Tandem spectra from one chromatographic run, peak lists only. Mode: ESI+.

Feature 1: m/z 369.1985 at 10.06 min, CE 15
{"mz": [108.087, 173.076, 173.958, 184.887, 233.109], "ab": [428, 367, 306, 1000, 612]}

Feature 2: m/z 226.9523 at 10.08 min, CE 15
{"mz": [114.051, 115.859, 118.865, 126.041, 130.974, 139.054, 142.928, 146.073, 167.074, 173.107, 184.938, 187.977, 210.105, 224.745], "ab": [510, 573, 430, 363, 414, 398, 335, 510, 1000, 430, 446, 366, 351, 494]}

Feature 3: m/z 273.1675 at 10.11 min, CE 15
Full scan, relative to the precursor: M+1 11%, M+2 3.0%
{"mz": [138.954, 145.076, 145.083, 152.101, 167.072, 176.118, 201.048, 273.169], "ab": [770, 156, 146, 213, 234, 253, 185, 1000]}

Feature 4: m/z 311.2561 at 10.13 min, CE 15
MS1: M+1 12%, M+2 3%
{"mz": [185.891, 198.102, 242.040, 253.068, 268.029], "ab": [562, 625, 562, 562, 1000]}

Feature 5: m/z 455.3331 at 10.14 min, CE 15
{"mz": [171.005, 184.889, 185.015, 185.890, 186.912, 200.863, 251.140, 252.971, 302.144, 326.831, 333.209, 383.155, 413.079, 413.262], "ab": [169, 1000, 113, 436, 218, 185, 210, 266, 177, 129, 282, 121, 121, 169]}

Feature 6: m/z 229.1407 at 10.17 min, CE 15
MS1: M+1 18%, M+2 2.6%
{"mz": [103.867, 115.053, 119.059, 131.064, 132.103, 145.093, 147.092, 159.103, 167.075, 169.095, 174.100, 186.129, 189.078, 229.141], "ab": [684, 298, 350, 474, 263, 263, 509, 526, 368, 456, 562, 860, 1000, 438]}

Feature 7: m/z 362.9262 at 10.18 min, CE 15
{"mz": [142.079, 149.028, 163.095, 180.114, 181.089, 183.787, 184.886, 199.134, 240.040, 252.118, 315.156, 323.117, 347.409, 347.689], "ab": [349, 414, 326, 349, 674, 535, 488, 419, 791, 1000, 349, 535, 349, 465]}

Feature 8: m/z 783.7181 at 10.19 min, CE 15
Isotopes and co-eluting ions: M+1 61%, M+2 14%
{"mz": [106.951, 184.886, 263.981, 275.114, 381.866, 387.245, 448.721, 450.071, 496.807, 503.783, 526.004, 556.047, 741.684, 783.719], "ab": [32, 29, 51, 32, 28, 31, 43, 37, 32, 32, 44, 33, 32, 1000]}

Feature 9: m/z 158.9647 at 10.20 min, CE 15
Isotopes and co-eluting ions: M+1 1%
{"mz": [116.057, 118.065, 135.083, 146.069], "ab": [931, 1000, 655, 517]}

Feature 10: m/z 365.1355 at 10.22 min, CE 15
{"mz": [106.890, 108.107, 191.100, 210.770, 221.768, 228.877, 240.186, 273.142, 284.726, 312.372, 320.090, 344.315, 350.427, 365.138], "ab": [644, 848, 848, 627, 695, 695, 661, 1000, 796, 644, 864, 644, 864, 983]}

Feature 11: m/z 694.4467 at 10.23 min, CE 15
{"mz": [218.923, 241.003, 311.291, 311.300, 312.295, 312.878, 429.144, 430.092, 448.986, 543.129, 617.846, 631.547, 671.876, 694.442], "ab": [99, 42, 141, 65, 69, 40, 37, 37, 48, 39, 60, 75, 40, 1000]}

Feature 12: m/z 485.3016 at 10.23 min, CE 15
{"mz": [144.928, 161.021, 184.891, 200.864, 217.045, 247.970, 298.969, 353.237, 402.234, 417.127, 426.219, 439.172, 445.344, 447.367], "ab": [1000, 488, 512, 683, 558, 805, 488, 634, 708, 610, 488, 659, 683, 488]}

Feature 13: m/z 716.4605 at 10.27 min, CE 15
{"mz": [158.963, 174.937, 175.956, 216.837, 226.950, 231.933, 424.982, 582.559, 625.107, 639.862, 669.445], "ab": [800, 533, 800, 333, 507, 489, 378, 333, 311, 1000, 311]}

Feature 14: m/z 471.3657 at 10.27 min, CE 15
{"mz": [135.004, 154.970, 172.008, 184.890, 200.862, 221.114, 240.025, 326.839, 346.003, 403.229, 431.763, 471.366], "ab": [1000, 600, 311, 755, 511, 645, 311, 333, 822, 622, 355, 481]}

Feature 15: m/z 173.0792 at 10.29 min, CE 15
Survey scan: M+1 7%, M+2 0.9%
{"mz": [103.898, 115.007, 117.057, 130.097, 135.012, 141.071, 142.188, 144.083, 145.081, 151.089, 153.057, 162.011, 165.146, 173.077], "ab": [239, 1000, 211, 248, 193, 165, 193, 182, 266, 247, 284, 312, 440, 229]}

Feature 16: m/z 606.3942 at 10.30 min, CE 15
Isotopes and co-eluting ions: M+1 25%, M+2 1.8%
{"mz": [132.962, 260.155, 266.999, 355.065, 457.162, 457.384, 464.708, 464.994, 482.258, 494.957, 499.207, 502.500, 549.669, 606.394], "ab": [30, 37, 36, 43, 33, 41, 35, 37, 29, 34, 47, 59, 37, 1000]}

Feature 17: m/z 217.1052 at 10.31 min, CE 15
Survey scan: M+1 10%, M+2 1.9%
{"mz": [119.117, 143.051, 146.099, 159.103, 175.135, 176.118, 177.134, 202.062, 203.072, 217.103], "ab": [428, 600, 543, 428, 514, 571, 1000, 628, 428, 514]}

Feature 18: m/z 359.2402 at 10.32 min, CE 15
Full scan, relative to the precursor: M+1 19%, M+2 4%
{"mz": [116.051, 129.069, 211.173, 243.137, 245.038, 252.923, 268.796, 359.235, 359.242], "ab": [117, 29, 39, 43, 29, 68, 39, 480, 1000]}

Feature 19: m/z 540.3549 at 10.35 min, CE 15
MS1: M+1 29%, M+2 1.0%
{"mz": [138.959, 164.868, 264.938, 275.011, 298.151, 337.002, 405.194, 424.773, 440.491, 443.345, 477.421, 531.126, 536.101, 540.356], "ab": [68, 42, 39, 39, 52, 37, 73, 55, 40, 45, 48, 54, 39, 1000]}

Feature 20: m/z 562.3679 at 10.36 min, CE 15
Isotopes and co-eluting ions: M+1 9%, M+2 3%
{"mz": [164.901, 184.889, 253.108, 283.060, 315.199, 384.750, 400.325, 402.222, 424.166, 461.319, 485.331, 541.376, 562.362, 562.372], "ab": [456, 579, 684, 491, 754, 772, 491, 614, 1000, 491, 561, 544, 850, 623]}

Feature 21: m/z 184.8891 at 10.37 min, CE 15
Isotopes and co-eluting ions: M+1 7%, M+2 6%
{"mz": [115.056, 144.085, 155.342, 156.080, 165.602], "ab": [1000, 714, 1000, 714, 762]}

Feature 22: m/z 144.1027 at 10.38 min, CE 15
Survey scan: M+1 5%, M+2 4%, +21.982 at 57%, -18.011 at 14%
{"mz": [105.956, 118.065, 141.173], "ab": [958, 1000, 667]}

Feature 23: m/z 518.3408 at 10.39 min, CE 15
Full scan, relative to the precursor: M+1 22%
{"mz": [129.977, 194.962, 206.999, 209.193, 212.038, 243.977, 256.772, 378.395, 381.923, 383.187, 422.798, 450.330, 507.032, 518.338], "ab": [52, 52, 83, 78, 107, 86, 107, 52, 52, 79, 103, 103, 65, 1000]}

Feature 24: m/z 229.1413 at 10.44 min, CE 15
{"mz": [109.067, 118.067, 120.078, 121.074, 131.047, 148.088, 155.072, 159.091, 167.072, 189.114, 191.079, 191.121, 211.167, 229.141], "ab": [315, 349, 1000, 460, 302, 413, 377, 381, 302, 508, 333, 587, 346, 968]}

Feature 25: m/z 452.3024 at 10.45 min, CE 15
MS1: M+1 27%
{"mz": [184.888, 216.104, 217.106, 279.166, 288.860, 294.275, 330.322, 345.079, 365.282, 381.149, 403.102, 413.263, 435.287, 452.300], "ab": [284, 230, 270, 351, 257, 581, 311, 243, 581, 703, 297, 757, 351, 1000]}

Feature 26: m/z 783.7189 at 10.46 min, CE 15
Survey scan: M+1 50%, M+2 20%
{"mz": [149.077, 296.977, 419.304, 425.810, 446.802, 569.090, 584.207, 587.927, 601.343, 710.694, 731.115, 778.375, 783.709, 783.728], "ab": [50, 81, 52, 78, 69, 52, 59, 55, 60, 129, 93, 74, 969, 1000]}

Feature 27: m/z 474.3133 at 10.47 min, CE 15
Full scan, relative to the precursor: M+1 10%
{"mz": [135.004, 158.035, 164.058, 237.807, 247.032, 259.965, 270.982, 276.995, 320.236, 458.955, 459.088], "ab": [1000, 310, 379, 535, 517, 828, 414, 552, 414, 466, 741]}

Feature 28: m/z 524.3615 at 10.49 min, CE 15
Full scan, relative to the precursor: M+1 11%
{"mz": [110.885, 151.904, 188.888, 193.945, 301.006, 302.078, 333.005, 354.361, 373.336, 413.091, 414.067, 424.971, 449.839, 524.364], "ab": [136, 126, 143, 151, 111, 106, 131, 136, 114, 121, 109, 104, 101, 1000]}

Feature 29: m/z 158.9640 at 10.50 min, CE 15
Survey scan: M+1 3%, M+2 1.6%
{"mz": [105.885, 119.144, 120.083, 142.068, 146.086], "ab": [269, 269, 313, 1000, 492]}

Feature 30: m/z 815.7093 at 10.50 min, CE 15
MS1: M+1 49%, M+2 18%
{"mz": [218.225, 226.948, 241.900, 367.335, 405.088, 546.833, 551.503, 560.475, 684.105, 731.617, 749.545, 750.543, 803.817, 815.706], "ab": [37, 39, 43, 44, 41, 44, 65, 65, 42, 41, 45, 46, 58, 1000]}

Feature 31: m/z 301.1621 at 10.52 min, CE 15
{"mz": [162.126, 230.188, 237.123, 242.799, 267.153], "ab": [600, 600, 543, 428, 1000]}

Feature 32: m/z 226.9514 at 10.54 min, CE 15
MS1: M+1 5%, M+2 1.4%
{"mz": [128.093, 132.020, 156.000, 160.020, 164.192, 168.020, 184.091, 185.180, 192.790, 193.087, 201.026, 204.782, 212.095, 219.960], "ab": [565, 522, 783, 587, 804, 674, 587, 672, 587, 783, 804, 674, 1000, 652]}

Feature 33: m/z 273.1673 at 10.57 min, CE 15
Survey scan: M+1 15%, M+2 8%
{"mz": [120.080, 138.952, 148.088, 148.114, 159.077, 196.115, 231.137, 273.165], "ab": [489, 237, 300, 994, 489, 237, 583, 1000]}

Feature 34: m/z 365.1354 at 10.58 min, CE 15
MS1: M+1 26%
{"mz": [105.071, 229.041, 233.037, 281.093, 347.184], "ab": [1000, 731, 539, 539, 769]}

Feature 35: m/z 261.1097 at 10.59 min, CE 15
{"mz": [106.063, 152.082, 161.107, 190.114, 191.153, 192.111, 193.021, 201.068, 232.072, 233.106], "ab": [1000, 603, 279, 279, 206, 246, 441, 926, 353, 294]}

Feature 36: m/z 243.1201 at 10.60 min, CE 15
{"mz": [111.098, 114.092, 131.070, 163.088, 202.129, 217.146, 227.120], "ab": [579, 579, 772, 1000, 648, 926, 541]}

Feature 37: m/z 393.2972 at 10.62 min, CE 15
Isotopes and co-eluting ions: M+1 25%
{"mz": [122.878, 190.179, 205.835, 229.838, 260.026, 274.149, 277.787, 281.175, 284.923, 316.801, 326.655, 346.703, 377.016, 393.298], "ab": [38, 57, 37, 38, 37, 36, 36, 38, 35, 32, 35, 31, 52, 1000]}

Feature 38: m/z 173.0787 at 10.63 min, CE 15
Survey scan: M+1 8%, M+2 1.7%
{"mz": [104.052, 130.065, 132.083, 133.076, 134.060, 135.089, 144.077, 149.108, 157.079, 157.103, 159.093, 159.101], "ab": [625, 472, 741, 494, 359, 314, 356, 404, 359, 331, 303, 1000]}

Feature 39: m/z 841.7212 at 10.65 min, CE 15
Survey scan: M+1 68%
{"mz": [310.834, 360.159, 367.728, 395.308, 436.882, 446.809, 537.486, 563.503, 565.517, 586.482, 703.134, 727.585, 810.051, 841.725], "ab": [28, 27, 28, 26, 28, 25, 30, 43, 35, 35, 28, 33, 43, 1000]}

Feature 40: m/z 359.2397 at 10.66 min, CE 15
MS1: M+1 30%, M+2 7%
{"mz": [140.067, 160.113, 170.084, 184.891, 276.774, 283.783, 301.152, 318.177, 322.823, 326.974, 327.971, 341.013, 342.202, 359.241], "ab": [28, 30, 30, 87, 70, 49, 40, 45, 42, 55, 49, 36, 42, 1000]}

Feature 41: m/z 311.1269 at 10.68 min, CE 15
{"mz": [103.863, 109.899, 170.073, 180.817, 185.125, 189.859, 226.086, 230.095, 233.104, 234.914, 254.806, 270.184, 273.180, 297.098], "ab": [900, 633, 1000, 467, 500, 567, 500, 500, 967, 650, 700, 533, 483, 633]}

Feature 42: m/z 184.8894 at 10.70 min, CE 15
{"mz": [131.063, 134.038, 168.069, 170.083], "ab": [1000, 586, 469, 594]}

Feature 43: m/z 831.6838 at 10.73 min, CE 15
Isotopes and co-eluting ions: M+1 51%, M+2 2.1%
{"mz": [105.960, 318.782, 398.728, 415.277, 447.099, 562.911, 742.822, 757.628, 831.685], "ab": [204, 271, 102, 190, 154, 146, 117, 139, 1000]}

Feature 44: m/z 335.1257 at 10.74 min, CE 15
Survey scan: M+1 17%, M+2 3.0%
{"mz": [121.102, 132.083, 150.126, 165.042, 189.088, 197.014, 232.211, 312.077], "ab": [923, 539, 1000, 808, 577, 654, 1000, 577]}

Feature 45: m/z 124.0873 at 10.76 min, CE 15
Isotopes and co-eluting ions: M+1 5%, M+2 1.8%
{"mz": [101.991, 103.028, 103.941, 107.880, 109.101, 115.059, 124.086, 124.090], "ab": [426, 279, 1000, 935, 377, 454, 361, 712]}

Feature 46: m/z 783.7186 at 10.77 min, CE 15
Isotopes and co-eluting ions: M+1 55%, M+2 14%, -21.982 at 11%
{"mz": [242.931, 261.820, 270.980, 394.947, 403.948, 449.315, 501.464, 503.405, 512.085, 553.191, 582.138, 742.498, 759.208, 783.713], "ab": [27, 41, 39, 26, 42, 43, 34, 35, 26, 30, 26, 31, 43, 1000]}

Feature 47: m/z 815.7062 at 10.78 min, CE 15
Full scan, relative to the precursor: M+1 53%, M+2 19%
{"mz": [280.995, 509.459, 522.941, 537.492, 538.483, 552.514, 559.458, 559.478, 574.476, 574.486, 650.588, 763.006, 792.774, 815.705], "ab": [43, 43, 41, 133, 64, 46, 42, 73, 50, 64, 44, 41, 118, 1000]}

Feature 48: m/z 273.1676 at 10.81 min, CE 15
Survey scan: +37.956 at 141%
{"mz": [103.851, 104.021, 110.861, 117.965, 121.878, 123.080, 123.125, 132.076, 167.855, 176.144, 202.864, 209.905, 236.296, 245.852], "ab": [902, 804, 526, 588, 705, 627, 686, 705, 549, 509, 1000, 745, 529, 764]}

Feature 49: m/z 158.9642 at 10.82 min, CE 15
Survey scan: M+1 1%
{"mz": [112.558, 127.677, 135.474, 136.021, 143.067, 151.391], "ab": [311, 333, 1000, 555, 666, 378]}

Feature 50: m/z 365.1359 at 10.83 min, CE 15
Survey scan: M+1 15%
{"mz": [119.979, 161.130, 176.039, 187.032, 254.812, 292.071, 312.243, 322.249, 365.139], "ab": [196, 144, 217, 165, 691, 247, 186, 155, 1000]}

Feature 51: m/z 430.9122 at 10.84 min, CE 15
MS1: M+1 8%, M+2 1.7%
{"mz": [146.115, 158.967, 169.099, 229.053, 272.946, 298.271, 312.299, 316.123, 318.007, 326.961, 349.901, 373.736, 393.294, 415.218], "ab": [564, 615, 949, 487, 434, 590, 513, 974, 513, 590, 487, 1000, 461, 872]}

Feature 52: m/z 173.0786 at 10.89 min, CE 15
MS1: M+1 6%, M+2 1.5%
{"mz": [101.909, 104.856, 104.863, 107.881, 115.013, 118.066, 122.911, 129.104, 132.990, 133.059, 158.106, 162.982, 163.895, 170.032], "ab": [618, 765, 911, 765, 971, 647, 735, 677, 824, 824, 706, 1000, 677, 883]}

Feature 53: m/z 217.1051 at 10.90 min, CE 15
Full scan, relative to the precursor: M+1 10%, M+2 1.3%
{"mz": [107.073, 134.824, 135.094, 159.094, 160.101, 161.083, 162.109, 174.130, 186.105, 202.122, 204.091, 217.105], "ab": [517, 242, 291, 323, 481, 371, 291, 468, 662, 307, 288, 1000]}

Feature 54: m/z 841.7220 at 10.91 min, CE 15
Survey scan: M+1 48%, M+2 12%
{"mz": [129.887, 298.172, 315.246, 350.822, 557.458, 559.779, 563.506, 572.466, 585.479, 690.934, 733.476, 801.237, 811.336, 841.724], "ab": [16, 33, 16, 18, 17, 29, 17, 18, 19, 22, 22, 16, 27, 1000]}

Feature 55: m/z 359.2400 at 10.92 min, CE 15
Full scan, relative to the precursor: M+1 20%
{"mz": [119.086, 131.084, 162.167, 179.027, 205.770, 235.085, 251.154, 343.957, 352.315, 359.241], "ab": [53, 92, 105, 68, 54, 43, 141, 122, 46, 1000]}

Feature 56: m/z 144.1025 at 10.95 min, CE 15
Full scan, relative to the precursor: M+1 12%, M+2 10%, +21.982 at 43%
{"mz": [102.059, 111.059, 118.910, 120.064, 127.095, 128.864, 134.065, 140.050, 142.066, 144.104], "ab": [750, 614, 318, 1000, 318, 409, 364, 864, 795, 795]}

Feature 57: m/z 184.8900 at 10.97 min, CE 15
{"mz": [134.985, 158.097, 166.106, 172.103], "ab": [737, 1000, 790, 842]}

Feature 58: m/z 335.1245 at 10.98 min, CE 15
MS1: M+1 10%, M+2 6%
{"mz": [133.104, 159.113, 182.894, 215.131, 226.749, 232.169, 266.078, 278.138, 292.125, 295.198, 328.076, 328.404, 335.125], "ab": [1000, 348, 275, 290, 449, 290, 275, 304, 217, 275, 884, 217, 261]}

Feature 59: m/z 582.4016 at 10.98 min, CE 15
{"mz": [212.136, 226.951, 243.026, 252.878, 319.383, 346.705, 378.900, 383.919, 459.373, 469.220, 529.031, 531.781, 543.361, 582.399], "ab": [61, 61, 56, 40, 123, 69, 50, 61, 52, 61, 54, 79, 46, 1000]}

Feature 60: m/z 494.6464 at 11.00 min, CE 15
{"mz": [110.139, 151.075, 192.047, 243.176, 266.912, 295.949, 303.852, 344.889, 356.804, 385.174, 390.457, 465.868, 470.145, 483.906], "ab": [957, 913, 536, 536, 536, 536, 739, 667, 725, 928, 1000, 985, 739, 667]}

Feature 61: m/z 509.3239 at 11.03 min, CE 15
{"mz": [222.866, 224.879, 240.915, 312.875, 312.886, 316.048, 331.659, 359.944, 361.801, 452.170, 469.370, 470.326, 509.329], "ab": [442, 269, 442, 311, 688, 269, 1000, 461, 327, 365, 289, 635, 711]}

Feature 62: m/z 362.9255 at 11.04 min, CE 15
{"mz": [226.104, 284.845, 347.166, 349.030], "ab": [853, 1000, 803, 753]}

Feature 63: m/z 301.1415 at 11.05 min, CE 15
{"mz": [155.087, 175.088, 187.192, 202.126, 203.168, 217.875, 244.142], "ab": [590, 539, 385, 461, 1000, 410, 385]}

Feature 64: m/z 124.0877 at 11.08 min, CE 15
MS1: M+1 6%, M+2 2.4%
{"mz": [103.982, 118.912, 119.081, 124.085], "ab": [209, 174, 372, 1000]}

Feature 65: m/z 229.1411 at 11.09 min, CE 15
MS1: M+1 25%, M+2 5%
{"mz": [104.903, 108.058, 126.897, 132.082, 149.084, 167.072, 171.091, 188.043, 189.118, 212.128, 213.103, 215.229, 229.139, 229.144], "ab": [737, 1000, 733, 368, 500, 548, 1000, 790, 395, 395, 737, 684, 742, 531]}

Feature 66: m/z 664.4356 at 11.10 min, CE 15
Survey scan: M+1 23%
{"mz": [159.862, 238.867, 381.311, 386.148, 391.198, 434.161, 451.059, 494.720, 505.354, 581.178, 597.499, 599.495, 602.387, 664.437], "ab": [66, 87, 84, 76, 68, 103, 111, 63, 79, 61, 61, 63, 68, 1000]}

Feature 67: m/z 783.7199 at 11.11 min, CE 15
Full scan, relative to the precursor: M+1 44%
{"mz": [106.951, 120.833, 121.105, 374.952, 425.431, 487.932, 566.999, 633.380, 660.513, 677.367, 681.408, 740.112, 779.755, 783.718], "ab": [22, 17, 16, 19, 21, 19, 21, 43, 33, 34, 27, 36, 22, 1000]}

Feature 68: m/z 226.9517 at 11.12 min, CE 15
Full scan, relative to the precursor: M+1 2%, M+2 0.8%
{"mz": [118.053, 119.008, 119.071, 139.185, 144.072, 187.055, 200.114, 212.178], "ab": [452, 333, 690, 476, 619, 496, 1000, 357]}

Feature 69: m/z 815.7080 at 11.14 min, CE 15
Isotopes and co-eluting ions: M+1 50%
{"mz": [103.104, 267.843, 306.372, 332.689, 403.976, 456.055, 456.290, 472.132, 537.515, 551.504, 594.197, 608.965, 651.692, 815.709], "ab": [66, 71, 58, 57, 54, 89, 55, 114, 65, 66, 79, 55, 67, 1000]}

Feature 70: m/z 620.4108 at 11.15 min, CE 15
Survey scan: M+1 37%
{"mz": [282.938, 342.076, 408.500, 420.482, 442.486, 449.523, 450.085, 453.174, 460.432, 475.890, 479.299, 491.386, 564.914, 620.416], "ab": [466, 120, 124, 188, 145, 214, 128, 124, 167, 124, 124, 128, 171, 1000]}

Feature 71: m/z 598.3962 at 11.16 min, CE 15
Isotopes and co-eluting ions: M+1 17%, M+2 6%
{"mz": [122.925, 148.035, 166.086, 200.862, 242.926, 315.820, 324.892, 327.989, 352.310, 359.227, 482.824, 516.706, 551.322, 598.399], "ab": [52, 62, 46, 45, 46, 49, 42, 51, 42, 48, 54, 74, 45, 1000]}

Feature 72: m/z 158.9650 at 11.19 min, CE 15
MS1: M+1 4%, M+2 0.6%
{"mz": [101.041, 119.060, 134.099, 143.069, 143.074, 147.092], "ab": [424, 400, 918, 169, 1000, 424]}

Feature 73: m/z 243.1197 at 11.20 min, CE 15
{"mz": [105.044, 124.088, 130.064, 143.072, 170.097, 174.105, 186.095, 187.121, 187.129], "ab": [221, 237, 263, 224, 342, 224, 1000, 234, 197]}

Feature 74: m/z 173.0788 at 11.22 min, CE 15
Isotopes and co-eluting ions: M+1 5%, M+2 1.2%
{"mz": [104.128, 113.071, 126.166, 131.071, 132.082, 136.103, 139.964, 154.851, 159.055, 159.091, 160.095, 169.095, 169.939, 173.076], "ab": [594, 702, 644, 513, 865, 567, 865, 838, 541, 1000, 513, 541, 757, 513]}

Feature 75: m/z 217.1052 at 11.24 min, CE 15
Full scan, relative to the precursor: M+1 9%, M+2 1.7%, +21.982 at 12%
{"mz": [105.068, 107.074, 111.088, 115.054, 130.067, 138.970, 142.069, 154.057, 161.086, 161.112, 177.045, 177.138, 201.098, 217.102], "ab": [805, 780, 1000, 342, 415, 390, 634, 610, 439, 463, 463, 537, 366, 729]}

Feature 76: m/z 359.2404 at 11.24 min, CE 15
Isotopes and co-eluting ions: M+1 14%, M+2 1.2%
{"mz": [130.003, 184.890, 232.271, 289.144, 304.200, 345.207, 359.244], "ab": [159, 123, 137, 108, 173, 145, 1000]}

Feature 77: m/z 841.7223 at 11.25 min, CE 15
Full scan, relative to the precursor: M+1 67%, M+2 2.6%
{"mz": [265.252, 322.804, 408.686, 440.415, 559.472, 566.528, 577.514, 585.486, 599.499, 639.155, 690.900, 780.000, 820.444, 841.722], "ab": [44, 30, 31, 27, 36, 36, 30, 65, 30, 39, 27, 37, 53, 1000]}

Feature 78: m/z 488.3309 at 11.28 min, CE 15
{"mz": [158.962, 169.043, 216.928, 287.962, 290.743, 342.931, 350.937, 408.226, 417.133, 455.443, 456.464, 463.186, 482.536, 488.334], "ab": [383, 259, 271, 568, 247, 284, 494, 370, 259, 271, 259, 247, 629, 1000]}

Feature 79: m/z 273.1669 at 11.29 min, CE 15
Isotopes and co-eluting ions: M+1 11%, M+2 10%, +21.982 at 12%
{"mz": [158.098, 190.159, 201.046, 202.119, 202.157, 216.135, 256.126, 256.799, 273.165], "ab": [385, 533, 564, 410, 513, 744, 949, 487, 1000]}

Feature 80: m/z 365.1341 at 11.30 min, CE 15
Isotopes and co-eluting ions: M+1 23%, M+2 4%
{"mz": [116.045, 156.094, 180.079, 229.082, 296.917, 325.270, 326.985, 355.300, 365.130], "ab": [491, 460, 1000, 302, 460, 635, 254, 317, 238]}

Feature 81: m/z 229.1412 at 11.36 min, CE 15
{"mz": [118.065, 130.065, 136.090, 143.061, 145.074, 148.089, 160.072, 168.077, 171.057, 177.223, 180.931, 201.112, 210.070, 229.145], "ab": [842, 641, 718, 589, 511, 590, 949, 539, 539, 564, 718, 770, 1000, 1000]}

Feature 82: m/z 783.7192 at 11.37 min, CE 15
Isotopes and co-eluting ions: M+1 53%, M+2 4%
{"mz": [209.755, 308.899, 351.420, 452.070, 490.555, 543.565, 572.565, 602.355, 673.201, 686.990, 694.009, 713.920, 776.395, 783.716], "ab": [28, 21, 21, 26, 20, 20, 23, 58, 29, 26, 25, 27, 29, 1000]}

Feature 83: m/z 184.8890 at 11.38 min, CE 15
{"mz": [119.062, 131.059, 142.044, 143.074, 169.089], "ab": [391, 640, 1000, 319, 820]}

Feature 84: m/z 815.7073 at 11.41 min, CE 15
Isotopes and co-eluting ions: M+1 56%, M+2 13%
{"mz": [132.897, 162.052, 221.018, 240.032, 285.804, 347.719, 366.998, 431.268, 451.056, 469.104, 501.992, 768.716, 803.645, 815.706], "ab": [49, 49, 53, 50, 74, 62, 57, 73, 52, 49, 58, 49, 61, 1000]}

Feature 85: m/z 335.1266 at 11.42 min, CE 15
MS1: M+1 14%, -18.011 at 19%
{"mz": [147.976, 167.103, 200.863, 201.049, 201.056, 233.207, 241.749, 250.757, 269.029, 269.193, 271.036, 290.222, 296.138, 335.127], "ab": [370, 296, 722, 443, 535, 333, 1000, 296, 574, 370, 352, 426, 426, 370]}

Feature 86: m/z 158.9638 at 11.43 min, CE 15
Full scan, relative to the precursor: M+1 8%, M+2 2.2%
{"mz": [143.077, 145.092, 147.082], "ab": [682, 1000, 682]}

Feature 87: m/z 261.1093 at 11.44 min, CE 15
{"mz": [121.086, 135.105, 161.107, 167.074, 177.126, 192.235, 208.076, 247.100], "ab": [611, 417, 528, 611, 1000, 556, 806, 639]}

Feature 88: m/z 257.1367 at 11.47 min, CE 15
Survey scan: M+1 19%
{"mz": [106.033, 108.033, 113.125, 119.074, 121.081, 142.850, 147.906, 148.109, 162.867, 182.097, 187.945, 190.883, 230.046, 245.982], "ab": [453, 1000, 703, 453, 391, 500, 406, 375, 391, 547, 469, 406, 797, 406]}

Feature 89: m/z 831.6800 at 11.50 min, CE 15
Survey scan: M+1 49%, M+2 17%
{"mz": [201.861, 218.926, 378.423, 413.259, 431.085, 443.308, 486.894, 591.615, 627.382, 627.851, 721.039, 766.701, 787.617, 831.692], "ab": [451, 378, 611, 233, 393, 218, 364, 291, 218, 262, 422, 218, 218, 1000]}

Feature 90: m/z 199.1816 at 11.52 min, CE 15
{"mz": [104.052, 110.073, 134.062, 173.092], "ab": [1000, 659, 590, 763]}

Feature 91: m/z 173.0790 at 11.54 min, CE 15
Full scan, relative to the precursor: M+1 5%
{"mz": [104.905, 108.056, 108.147, 118.042, 121.042, 122.889, 132.078, 133.005, 134.058, 142.915, 153.807, 156.923, 158.098, 163.800], "ab": [471, 608, 863, 412, 449, 1000, 451, 510, 373, 451, 373, 431, 647, 471]}

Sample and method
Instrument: Waters SYNAPT G2-S
